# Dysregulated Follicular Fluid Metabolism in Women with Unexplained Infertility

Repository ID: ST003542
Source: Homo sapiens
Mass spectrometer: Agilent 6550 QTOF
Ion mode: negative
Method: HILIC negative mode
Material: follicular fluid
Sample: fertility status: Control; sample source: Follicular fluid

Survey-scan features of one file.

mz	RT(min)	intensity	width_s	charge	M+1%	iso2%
159.9788	3.61	4.2e2	15	-	-	-
258.8176	3.61	4.0e2	34	-	-	-
186.8687	3.62	9.3e2	5	-	-	-
165.8388	3.62	4.5e2	12	-	-	-
163.0034	3.62	4.2e2	15	-	-	-
185.8776	3.64	7.5e2	26	-	-	-
198.8901	3.64	4.8e2	9	-	-	-
110.9416	3.64	3.0e2	4	-	-	-
371.9069	3.64	3.0e2	11	-	-	-
116.9267	3.66	7.9e2	36	-	-	-
202.8015	3.66	6.5e2	13	-	-	-
136.9134	3.66	6.3e2	27	-	-	-
386.0931	3.66	6.0e2	21	-	-	-
150.9473	3.66	5.5e2	13	-	-	-
170.9875	3.66	4.1e2	13	-	-	-
239.8972	3.66	3.6e2	8	-	-	-
345.1419	3.67	6.8e2	8	-	-	-
102.9496	3.67	5.5e2	22	-	-	-
303.1299	3.70	1.2e3	17	-	-	-
179.0543	3.70	8.5e2	13	-	-	-
247.0408	3.70	4.9e2	15	-	-	-
373.9018	3.70	3.4e2	18	-	-	-
203.0669	3.72	7.1e2	17	-	-	-
216.8991	3.72	4.7e2	10	-	-	-
171.0197	3.72	4.6e2	42	-	-	-
140.9165	3.72	4.4e2	19	-	-	-
138.8698	3.72	4.1e2	15	-	-	-
225.0497	3.76	5.2e2	12	-	-	-
283.2579	3.76	4.3e2	14	-	-	-
163.9406	3.76	4.1e2	11	-	-	-
185.8731	3.76	3.4e2	8	-	-	-
206.9717	3.76	3.3e2	18	-	-	-
215.8664	3.77	6.2e2	24	-	-	-
146.9603	3.77	4.3e2	20	-	-	-
317.0997	3.77	3.7e2	12	-	-	-
264.9911	3.77	3.6e2	8	-	-	-
185.0552	3.79	9.6e2	13	-	-	-
230.8478	3.79	5.7e2	6	-	-	-
115.0392	3.79	5.0e2	20	-	-	-
237.0885	3.79	4.9e2	12	-	-	-
279.8525	3.79	3.0e2	7	-	-	-
114.9942	3.81	5.2e2	13	-	-	-
146.9381	3.82	8.1e2	30	-	-	-
165.9021	3.82	5.0e2	28	-	-	-
265.8472	3.84	6.7e2	26	-	-	-
127.0026	3.84	4.5e2	8	-	-	-
176.0418	3.84	4.2e2	21	-	-	-
104.9274	3.84	3.9e2	17	-	-	-
180.9190	3.84	2.7e2	12	-	-	-
164.9555	3.86	7.5e2	32	-	-	-
121.0288	3.86	4.7e2	36	-	-	-
163.0025	3.86	4.1e2	6	-	-	-
186.8657	3.87	9.2e2	30	-	-	-
263.8531	3.87	5.5e2	6	-	-	-
447.0610	3.87	5.1e2	11	-	-	-
130.9651	3.90	1.2e3	169	-	-	-
283.2631	3.92	6.7e2	38	-	-	-
255.2324	3.92	6.1e2	22	-	-	-
190.9279	3.92	5.2e2	24	-	-	-
230.7637	3.92	3.1e2	9	-	-	-
151.9188	3.92	2.6e2	5	-	-	-
138.8632	3.95	5.8e2	12	-	-	-
237.0921	3.97	5.0e2	10	-	-	-
171.8309	3.97	5.0e2	10	-	-	-
649.0866	3.97	3.5e2	15	-	-	-
175.9582	3.99	4.4e2	11	-	-	-
149.0448	4.00	6.2e2	12	-	-	-
229.8720	4.00	4.4e2	14	-	-	-
264.9872	4.00	4.2e2	10	-	-	-
110.9415	4.00	3.5e2	13	-	-	-
207.9282	4.02	1.0e3	41	-	-	-
216.8960	4.02	4.0e2	10	-	-	-
184.8751	4.04	1.1e3	22	-	-	-
156.8964	4.04	1.1e3	19	-	-	-
304.0323	4.04	8.6e2	11	-	-	-
202.8021	4.05	5.7e2	16	-	-	-
161.9251	4.05	3.6e2	10	-	-	-
382.0736	4.09	7.9e2	17	-	-	-
238.0823	4.16	1.2e3	16	-	-	-
230.1132	4.16	9.3e2	16	-	-	-
238.9967	4.16	4.7e2	13	-	-	-
224.8872	4.16	4.2e2	20	-	-	-
416.0437	4.16	3.3e2	13	-	-	-
259.1290	4.18	7.6e2	15	-	-	-
409.0841	4.18	7.0e2	16	-	-	-
330.9614	4.18	6.9e2	8	-	-	-
394.0594	4.18	6.5e2	15	-	-	-
156.9485	4.18	6.5e2	18	-	-	-
228.9761	4.18	5.0e2	9	-	-	-
176.9313	4.18	4.4e2	7	-	-	-
119.9133	4.20	1.1e3	20	-	-	-
330.9944	4.20	9.2e2	17	-	-	-
172.9748	4.20	9.0e2	25	-	-	-
634.0939	4.20	6.4e2	21	-	-	-
192.9086	4.20	4.4e2	16	-	-	-
135.0232	4.20	3.2e2	10	-	-	-
402.0810	4.21	8.7e2	9	-	-	-
364.9942	4.21	8.2e2	15	-	-	-
119.0333	4.21	7.1e2	14	-	-	-
372.0794	4.21	5.4e2	14	-	-	-
332.9987	4.21	4.5e2	15	-	-	-
258.9911	4.21	4.2e2	14	-	-	-
129.8889	4.21	3.6e2	9	-	-	-
202.7975	4.21	3.6e2	5	-	-	-
187.9747	4.23	1.2e3	12	-	-	-
419.0465	4.23	7.5e2	14	-	-	-
212.1031	4.23	7.5e2	19	-	-	-
375.0181	4.23	6.5e2	16	-	-	-
180.9881	4.23	5.2e2	17	-	-	-
123.8995	4.23	3.8e2	5	-	-	-
183.8850	4.23	3.1e2	9	-	-	-
190.9089	4.25	1.2e3	14	-	-	-
154.9491	4.25	1.1e3	22	-	-	-
114.0226	4.25	8.4e2	31	-	-	-
293.0313	4.25	7.9e2	14	-	-	-
313.0473	4.25	7.8e2	16	-	-	-
243.9659	4.25	7.3e2	15	-	-	-
155.9515	4.25	5.6e2	20	-	-	-
278.0760	4.25	5.6e2	9	-	-	-
314.9801	4.28	9.8e2	21	-	-	-
237.0015	4.28	6.0e2	16	-	-	-
207.0112	4.28	5.6e2	27	-	-	-
104.9246	4.28	5.0e2	12	-	-	-
317.0996	4.28	3.9e2	22	-	-	-
385.0140	4.28	3.5e2	12	-	-	-
200.9201	4.31	8.1e2	33	-	-	-
176.9971	4.31	6.8e2	22	-	-	-
188.9487	4.31	6.5e2	23	-	-	-
296.9709	4.31	4.9e2	11	-	-	-
222.0135	4.31	4.9e2	15	-	-	-
280.9849	4.31	4.4e2	21	-	-	-
178.9929	4.35	7.9e2	17	-	-	-
326.9895	4.35	4.3e2	7	-	-	-
352.9921	4.35	2.6e2	13	-	-	-
436.1568	4.37	7.1e2	16	-	-	-
196.9435	4.37	5.4e2	24	-	-	-
146.0242	4.37	5.0e2	22	-	-	-
320.9650	4.37	3.6e2	15	-	-	-
260.9967	4.37	3.4e2	12	-	-	-
210.9513	4.38	7.7e2	28	-	-	-
180.9177	4.38	7.5e2	10	-	-	-
152.9946	4.38	6.7e2	24	-	-	-
171.0192	4.38	5.7e2	10	-	-	-
237.0921	4.38	3.6e2	18	-	-	-
230.7659	4.38	3.1e2	18	-	-	-
210.9998	4.38	2.7e2	8	-	-	-
633.1236	4.40	8.2e2	18	-	-	-
121.0262	4.40	4.6e2	7	-	-	-
206.9806	4.40	4.2e2	10	-	-	-
203.0680	4.42	5.7e2	13	-	-	-
123.0072	4.42	3.1e2	6	-	-	-
211.0314	4.43	3.9e2	11	-	-	-
171.0400	4.47	7.8e2	9	-	-	-
161.8578	4.47	5.2e2	10	-	-	-
192.9858	4.47	4.2e2	10	-	-	-
142.9928	4.47	3.5e2	9	-	-	-
113.0350	4.47	3.0e2	11	-	-	-
156.9263	4.50	6.5e2	26	-	-	-
170.9881	4.50	4.8e2	19	-	-	-
179.0537	4.54	1.1e3	15	-	-	-
166.9251	4.54	6.5e2	11	-	-	-
177.0190	4.55	4.6e2	14	-	-	-
331.0727	4.55	4.2e2	10	-	-	-
233.0768	4.57	8.2e2	17	-	-	-
154.9918	4.57	3.8e2	12	-	-	-
176.0393	4.57	3.6e2	9	-	-	-
156.8957	4.59	6.6e2	11	-	-	-
154.9013	4.59	6.0e2	16	-	-	-
228.9868	4.59	3.7e2	10	-	-	-
116.9955	4.60	7.0e2	57	-	-	-
171.0416	4.60	4.2e2	11	-	-	-
160.9750	4.60	4.1e2	16	-	-	-
111.0082	4.60	3.7e2	25	-	-	-
317.0999	4.64	3.4e2	11	-	-	-
116.9279	4.67	4.7e2	13	-	-	-
169.8982	4.67	4.5e2	9	-	-	-
260.0878	4.70	4.6e2	14	-	-	-
113.0243	4.70	4.4e2	11	-	-	-
229.8729	4.70	3.6e2	9	-	-	-
164.9553	4.70	3.4e2	13	-	-	-
154.8984	4.73	8.4e2	45	-	-	-
180.9727	4.73	7.8e2	43	-	-	-
141.8675	4.73	5.1e2	33	-	-	-
201.0569	4.75	1.2e3	18	-	-	-
129.0363	4.75	5.5e2	6	-	-	-
232.9914	4.75	4.2e2	13	-	-	-
165.0398	4.77	1.1e3	14	-	-	-
186.8693	4.77	5.2e2	28	-	-	-
220.8468	4.78	3.6e2	10	-	-	-
155.8666	4.78	3.2e2	9	-	-	-
229.9008	4.82	7.0e2	15	-	-	-
166.9228	4.82	6.8e2	33	-	-	-
283.2630	4.82	6.7e2	49	-	-	-
116.9955	4.82	4.6e2	13	-	-	-
115.0026	4.84	6.1e2	29	-	-	-
146.9611	4.84	5.8e2	20	-	-	-
130.0499	4.84	4.7e2	7	-	-	-
161.9476	4.84	3.8e2	46	-	-	-
138.8574	4.84	3.2e2	10	-	-	-
453.0727	4.86	4.4e2	8	-	-	-
